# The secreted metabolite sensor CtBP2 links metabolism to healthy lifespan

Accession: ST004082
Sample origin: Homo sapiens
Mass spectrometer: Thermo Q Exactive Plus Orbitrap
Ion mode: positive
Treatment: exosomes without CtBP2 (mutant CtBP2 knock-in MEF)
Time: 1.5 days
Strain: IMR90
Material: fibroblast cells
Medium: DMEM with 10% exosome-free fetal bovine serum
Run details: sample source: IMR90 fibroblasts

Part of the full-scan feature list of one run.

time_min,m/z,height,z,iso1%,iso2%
7.29,329.162,3.4e4,2,26,-
7.29,196.097,2.5e4,-,-,-
7.29,136.953,2.2e4,-,-,-
7.29,118.942,1.4e4,-,-,-
7.29,104.963,1.4e4,-,-,-
7.29,178.963,1.3e4,-,-,-
7.29,164.948,1.3e4,-,-,-
7.31,329.642,3.5e4,2,31,-
7.33,309.165,3.6e4,1,17,-
7.34,77.023,1.7e4,-,-,-
7.34,61.040,1.2e4,-,-,-
7.35,337.142,3.9e4,2,31,-
7.35,330.134,2.4e4,2,26,-
7.35,330.189,1.2e4,2,33,-
7.35,631.363,1.2e4,2,96,-
7.37,301.623,1.1e5,2,26,-
7.37,187.107,7.9e4,1,8,6
7.37,215.128,1.9e4,-,-,-
7.37,631.614,1.8e4,2,43,-
7.37,227.102,1.7e4,1,12,-
7.38,336.650,1.2e4,2,28,-
7.39,175.107,4.0e4,-,-,-
7.39,189.087,1.6e4,-,-,-
7.40,190.082,7.1e4,1,5,-
7.40,194.102,6.8e4,1,8,-
7.41,659.984,8.1e4,-,-,-
7.41,228.098,4.8e4,1,11,-
7.41,112.050,2.1e4,-,-,-
7.41,162.112,1.3e4,-,-,-
7.41,147.113,1.3e4,-,-,-
7.42,356.665,1.4e4,2,34,-
7.42,141.091,1.3e4,-,-,-
7.43,289.212,9.3e4,1,13,-
7.43,213.123,3.6e4,1,13,-
7.43,146.068,3.2e4,-,-,-
7.43,673.276,2.0e4,1,35,-
7.43,292.127,1.5e4,-,-,-
7.44,323.181,4.1e4,2,34,-
7.44,216.195,1.6e4,-,-,-
7.45,659.261,1.5e4,1,34,-
